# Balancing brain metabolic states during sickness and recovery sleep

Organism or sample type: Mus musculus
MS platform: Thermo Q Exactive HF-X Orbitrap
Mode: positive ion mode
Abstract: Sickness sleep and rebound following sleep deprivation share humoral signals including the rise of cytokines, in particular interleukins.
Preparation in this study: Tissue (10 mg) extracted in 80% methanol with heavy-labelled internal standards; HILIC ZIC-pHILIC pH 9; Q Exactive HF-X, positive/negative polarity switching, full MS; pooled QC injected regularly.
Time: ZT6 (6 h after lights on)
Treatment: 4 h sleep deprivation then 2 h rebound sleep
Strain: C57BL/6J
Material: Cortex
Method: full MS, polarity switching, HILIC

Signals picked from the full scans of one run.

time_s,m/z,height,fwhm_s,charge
391,151.062,3.6e6,12,1
391,248.149,2.3e6,15,1
391,155.075,1.6e6,14,-
391,98.071,7.7e5,5,-
391,445.164,3.5e5,7,-
391,212.118,3.2e5,37,-
391,100.050,2.9e5,11,-
392,155.069,4.5e6,15,1
392,190.107,4.4e6,47,-
392,109.063,4.0e6,15,-
392,104.053,2.2e6,14,-
392,107.065,8.8e5,12,-
392,150.027,5.6e5,5,-
392,150.043,4.0e5,15,-
392,91.040,3.6e5,11,-
392,239.106,2.7e5,89,-
393,83.060,1.4e6,35,-
393,222.125,9.4e5,17,-
393,140.044,5.0e5,12,-
393,192.087,2.9e5,9,-
394,156.056,5.6e5,7,-
394,155.010,2.8e5,30,-
395,156.057,6.6e5,11,-
395,268.104,6.1e5,5,-
395,156.069,5.2e5,6,-
395,367.160,4.5e5,15,-
395,194.102,3.6e5,20,-
395,218.110,3.5e5,119,-
395,158.076,3.4e5,14,-
396,158.045,3.6e5,12,-
397,415.211,1.0e6,7,1
397,127.123,3.0e5,15,-
399,224.113,4.4e6,12,1
400,124.097,1.7e6,247,-
402,491.253,2.5e6,11,1
402,261.144,5.0e5,10,-
402,158.081,3.3e5,53,-
403,205.097,2.9e6,3,-
403,122.081,2.3e6,25,-
403,315.158,8.1e5,73,-
404,246.130,3.5e6,11,2
404,132.102,2.4e6,30,-
404,140.143,1.8e6,19,1
404,432.237,7.9e5,15,-
404,415.211,7.8e5,7,-
404,637.304,3.1e5,16,-
404,654.331,3.0e5,23,-
405,239.139,4.6e6,104,-
405,203.103,3.1e5,14,-
406,245.161,9.5e5,11,1
408,126.055,3.4e5,10,-
410,227.079,6.1e5,9,-
410,416.184,3.5e5,10,-
410,170.060,2.9e5,10,-
411,125.071,3.2e6,24,-
411,146.060,1.4e6,10,1
411,118.065,8.9e5,10,-
411,144.081,7.8e5,10,-
411,159.092,7.0e5,9,-
411,132.081,4.1e5,10,-
411,455.180,4.0e5,11,-
411,409.186,2.9e5,7,-
412,119.085,2.8e5,14,-
413,222.097,1.2e6,18,1
413,282.083,6.8e5,8,-
414,204.087,4.1e6,18,1
414,186.076,1.5e6,17,-
415,126.055,7.2e5,17,-
415,125.036,6.6e5,25,-
415,179.045,3.3e5,8,-
417,245.077,3.0e6,8,1
417,715.063,1.0e6,19,-
417,711.069,9.9e5,19,1
417,313.983,9.0e5,18,1
417,204.053,4.7e5,18,-
418,124.100,2.7e6,3,-
418,209.056,1.2e6,8,-
418,713.066,1.1e6,20,-
418,183.043,9.8e5,10,-
418,155.045,6.4e5,7,-
418,208.045,3.3e5,10,-
419,210.061,1.1e6,11,-
420,148.097,1.2e6,17,-
421,144.065,6.3e5,20,-
421,717.060,5.4e5,19,-
421,709.072,4.7e5,20,-
422,72.081,5.7e6,5,-
422,212.070,9.6e5,55,-
422,84.044,5.4e5,24,-
422,235.092,3.1e5,7,-
422,118.096,2.8e5,7,-
423,319.113,4.8e6,9,1
423,135.101,3.4e6,42,-
423,152.057,2.2e6,9,-
423,254.080,6.3e5,10,-
423,212.067,4.0e5,12,-
424,212.099,2.5e6,12,-
424,122.081,2.4e6,7,-
424,196.064,3.4e5,10,-
426,83.060,1.3e6,16,-
426,174.160,6.7e5,12,-
426,133.061,6.5e5,9,-
426,436.192,3.9e5,7,-
426,186.185,3.8e5,26,-
426,115.050,3.5e5,10,-
426,422.176,3.0e5,8,-
427,244.094,3.9e6,9,-
427,203.139,1.1e6,10,-
427,212.119,9.8e5,65,-
427,315.158,7.4e5,17,-
427,118.084,7.2e5,9,-
427,118.076,4.2e5,8,-
427,329.174,3.6e5,10,-
427,356.217,3.5e5,8,-
427,129.102,3.0e5,16,-
428,122.081,2.7e6,9,-
428,118.076,6.7e5,12,-
428,118.097,6.6e5,6,-
428,118.089,3.8e5,9,-
428,159.113,3.3e5,7,-
428,335.187,2.9e5,9,-
429,166.072,1.9e6,12,-
429,123.097,1.4e6,9,-
429,84.081,1.2e6,10,-
429,367.143,6.9e5,10,1
429,118.084,4.3e5,9,-
430,162.076,2.0e6,16,1
430,160.097,1.8e6,12,-
430,118.088,6.8e5,10,-
430,124.102,5.5e5,6,-
430,215.094,4.7e5,112,-
431,378.132,4.2e5,8,-
431,220.182,2.8e5,21,-
432,335.110,6.7e5,8,-
432,70.065,6.4e5,7,-
432,129.091,5.5e5,219,-
432,126.066,3.2e5,14,-
434,282.146,1.1e6,11,1
434,75.075,8.6e5,5,-
434,175.058,5.3e5,8,-
435,116.060,6.4e5,6,-
435,258.108,3.2e5,14,-
436,155.010,3.9e5,8,-
437,240.109,1.2e6,11,-
437,185.154,2.7e5,42,-
438,125.071,2.9e6,15,-
439,122.060,3.0e5,14,-
439,70.064,2.8e5,9,-
439,122.076,2.7e5,11,-
440,117.068,1.0e6,12,-
441,327.158,2.1e6,11,1
441,121.087,1.5e6,11,1
441,237.147,8.9e5,9,-
441,231.134,7.0e5,9,-
441,243.161,3.6e5,7,-
441,222.112,3.3e5,76,-
441,116.435,2.9e5,8,-
443,333.172,1.4e6,11,-
443,195.123,4.9e5,58,-
443,157.097,4.7e5,12,-
443,141.999,4.5e5,10,-
443,163.111,4.2e5,10,-
443,194.048,2.7e5,10,-
444,116.068,3.0e6,5,-
444,116.060,3.0e6,8,1
444,134.117,1.9e6,11,1
444,198.089,1.6e6,15,1
444,116.077,7.1e5,5,-
444,116.064,6.8e5,8,-
444,309.148,2.7e5,11,-
445,116.081,2.3e6,6,-
445,116.061,1.1e6,9,-
445,122.089,3.4e5,8,-
446,121.081,5.1e6,6,-
446,146.081,4.9e6,6,1
446,116.072,3.6e6,12,-
446,231.170,3.2e6,10,1
446,116.073,2.1e6,9,-
446,122.088,1.3e6,11,-
446,116.075,6.5e5,3,-
446,119.085,3.3e5,89,-
446,122.060,2.9e5,6,-
447,170.092,5.0e6,9,1
447,124.087,4.7e6,3,-
447,116.080,1.3e6,5,-
447,190.144,1.1e6,10,-
447,213.016,4.2e5,10,-
448,86.060,1.3e6,21,-
449,228.086,3.5e5,11,-
449,313.983,2.7e5,29,-
450,124.087,4.5e6,7,-
450,192.065,6.2e5,7,-
452,143.107,7.9e5,274,-
452,391.960,3.4e5,25,-
453,122.082,3.9e6,10,-
453,199.036,2.0e6,9,1
453,302.099,3.5e5,7,-
453,221.018,2.9e5,9,-
454,135.101,3.2e6,29,-
454,247.165,3.0e6,9,1
455,182.081,4.4e6,3,-
455,192.108,3.3e6,3,-
455,189.123,2.6e6,8,1
455,184.088,2.5e6,3,-
455,194.117,1.1e6,64,-
455,247.129,4.7e5,9,-
455,786.163,4.2e5,7,1
456,203.052,2.3e6,10,-
456,162.107,1.6e6,11,-
456,143.081,9.0e5,10,-
456,315.158,8.6e5,49,-
456,306.080,6.4e5,9,-
456,127.039,3.0e5,10,-
457,162.108,2.3e6,14,-
457,180.087,6.9e5,12,-
457,225.131,4.5e5,36,-
457,162.121,4.3e5,10,-
457,190.082,4.0e5,10,-
457,172.097,3.7e5,64,-
457,161.514,2.7e5,12,-
458,162.095,2.2e6,5,-
458,162.120,9.8e5,10,-
458,162.105,7.3e5,12,-
458,198.097,6.8e5,12,-
458,158.092,3.1e5,9,-
460,133.061,4.0e5,9,-
460,350.120,2.9e5,12,-
461,102.091,2.0e6,12,-
461,103.039,1.1e6,12,-
461,173.021,7.0e5,8,-
461,85.028,6.9e5,14,-
461,162.714,3.7e5,11,-
462,98.984,2.0e6,10,-
462,212.070,9.3e5,27,-
462,275.134,9.1e5,12,-
462,93.061,7.3e5,11,-
462,430.138,4.9e5,9,-
462,121.065,4.3e5,10,-
462,120.072,3.6e5,10,-
462,107.085,2.9e5,46,-
462,184.067,2.8e5,10,-
462,375.188,2.7e5,8,-
463,91.054,2.0e6,15,1
463,163.109,1.7e6,11,-
463,428.131,7.3e5,8,-
463,276.195,6.0e5,199,-
463,393.168,5.4e5,10,-
463,140.011,4.9e5,10,-
464,123.044,5.0e6,10,1
464,125.051,2.9e6,10,-
464,156.074,2.5e6,11,-
464,147.044,1.7e6,10,1
464,98.078,1.6e6,10,-
464,121.056,1.6e6,10,-
464,269.039,1.5e6,10,-
464,149.051,1.4e6,9,-
464,173.081,1.2e6,139,-
464,162.119,1.0e6,11,-
464,212.119,9.8e5,20,-
464,95.049,8.6e5,11,-
464,438.158,8.5e5,9,-
464,97.056,6.4e5,9,-
464,403.196,6.1e5,11,-
464,162.099,5.9e5,8,-
464,162.104,5.7e5,8,-
464,194.112,5.4e5,10,-
464,314.146,5.1e5,52,-
464,219.134,3.8e5,9,-
464,325.034,3.4e5,10,-
464,166.107,3.4e5,54,-
464,109.065,3.1e5,18,-
465,191.105,5.2e6,10,-
465,144.065,4.7e6,9,1
465,125.071,3.4e6,25,-
465,127.076,3.1e6,9,-
465,119.049,2.4e6,9,1
465,172.169,1.8e6,20,-
465,101.069,1.2e6,11,-
465,144.096,7.8e5,10,-
465,84.044,7.0e5,11,-
465,115.087,5.9e5,9,-
465,162.123,5.3e5,14,-
465,373.182,3.7e5,7,-
465,395.175,3.6e5,8,-
465,234.108,3.0e5,14,-
465,369.213,2.9e5,10,-
465,129.064,2.7e5,10,-
466,224.128,4.6e6,55,-
466,98.071,3.1e6,10,-
466,202.180,2.9e6,15,1
466,132.102,2.3e6,45,1
466,204.123,2.2e6,6,-
466,166.053,2.0e6,4,1
466,101.071,1.6e6,5,-
466,168.069,1.2e6,5,-
466,124.100,1.1e6,7,-
466,134.117,9.3e5,15,-
466,102.066,7.3e5,10,-
466,184.108,5.2e5,10,-
466,192.113,4.8e5,9,-
466,213.092,4.7e5,47,-
466,445.164,4.4e5,7,-
466,147.076,3.9e5,34,-
466,87.044,3.8e5,12,-
466,156.077,3.7e5,5,-
466,235.080,2.8e5,19,-
467,128.107,5.1e6,55,-
467,276.144,4.1e6,10,1
467,250.051,7.2e5,80,-
469,166.053,2.7e6,9,1
469,279.118,5.0e5,18,-
470,172.067,4.4e6,9,-
470,83.060,1.4e6,72,-
470,344.091,4.1e5,9,-
470,155.070,3.0e5,48,-
472,175.108,1.3e6,3,-
472,144.102,4.2e5,12,-
474,262.128,4.8e5,16,-
475,217.154,9.3e5,9,-
476,124.087,5.2e6,5,-
476,282.119,4.6e6,6,-
476,122.084,2.8e6,7,-
478,170.092,5.6e6,38,1
478,125.071,2.6e6,9,-
478,90.091,1.3e6,15,-
478,246.145,6.5e5,9,-
478,309.041,3.5e5,8,-
479,183.086,2.6e6,10,-
479,200.113,6.4e5,9,-
479,129.055,5.6e5,10,-
479,111.044,4.7e5,15,-
479,304.086,2.9e5,8,-
479,378.150,2.7e5,9,-
480,282.119,5.2e6,7,1
480,150.077,5.7e5,11,-
480,165.076,3.8e5,10,-
480,277.089,3.2e5,9,-
480,147.065,2.8e5,11,-
481,248.113,1.1e6,10,1
482,180.087,2.0e6,12,1
482,220.190,9.3e5,16,1
482,350.101,5.9e5,10,-
482,70.065,3.8e5,10,-
482,358.170,2.8e5,9,-
483,124.087,5.7e6,23,-
483,122.084,4.3e6,5,-
483,192.050,3.0e6,8,-
483,130.159,1.7e6,69,-
483,73.076,1.2e6,9,-
483,98.071,1.2e6,15,-
483,112.087,9.9e5,5,-
483,204.123,5.3e5,11,-
483,272.134,3.6e5,10,-
483,268.104,3.5e5,9,-
483,156.991,3.1e5,16,-
484,106.086,2.9e5,68,-
485,212.099,2.4e6,7,-
485,413.176,2.0e6,11,1
485,348.069,1.2e6,11,1
485,121.028,1.0e6,11,-
485,256.081,8.2e5,10,-
485,232.081,3.0e5,15,-
485,480.218,3.0e5,6,-
485,151.039,2.7e5,14,-
487,322.106,2.1e6,9,1
487,314.084,1.1e6,11,1
487,423.182,1.0e6,23,-
487,641.200,8.5e5,8,1
487,543.182,7.5e5,12,1
487,112.076,5.3e5,10,-
487,197.044,4.8e5,11,-
487,214.071,4.0e5,12,-
487,196.060,2.9e5,9,-
487,104.079,2.6e5,20,-
488,350.120,6.3e5,19,-
488,132.065,4.2e5,9,-
488,395.165,3.6e5,8,-
489,176.092,1.4e6,6,1
489,261.119,4.0e5,11,-
490,176.128,3.0e5,11,-
491,349.117,5.5e6,20,-
491,144.982,2.6e6,68,-
491,148.060,4.7e5,35,-
492,146.980,1.0e6,78,-
492,362.101,3.8e5,9,-
492,212.106,3.3e5,11,-
495,192.050,5.3e6,18,1
495,234.077,3.4e6,80,-
495,385.128,2.8e6,8,1
495,217.107,2.8e6,345,-
495,210.061,1.8e6,21,-
495,212.102,1.3e6,11,-
495,406.131,2.7e5,8,-
496,132.102,3.7e6,22,1
496,135.101,3.0e6,26,-
496,176.971,2.9e6,30,-
496,308.091,2.4e6,25,1
496,364.117,2.0e6,19,1
496,134.081,1.7e6,12,-
496,86.060,1.5e6,67,-
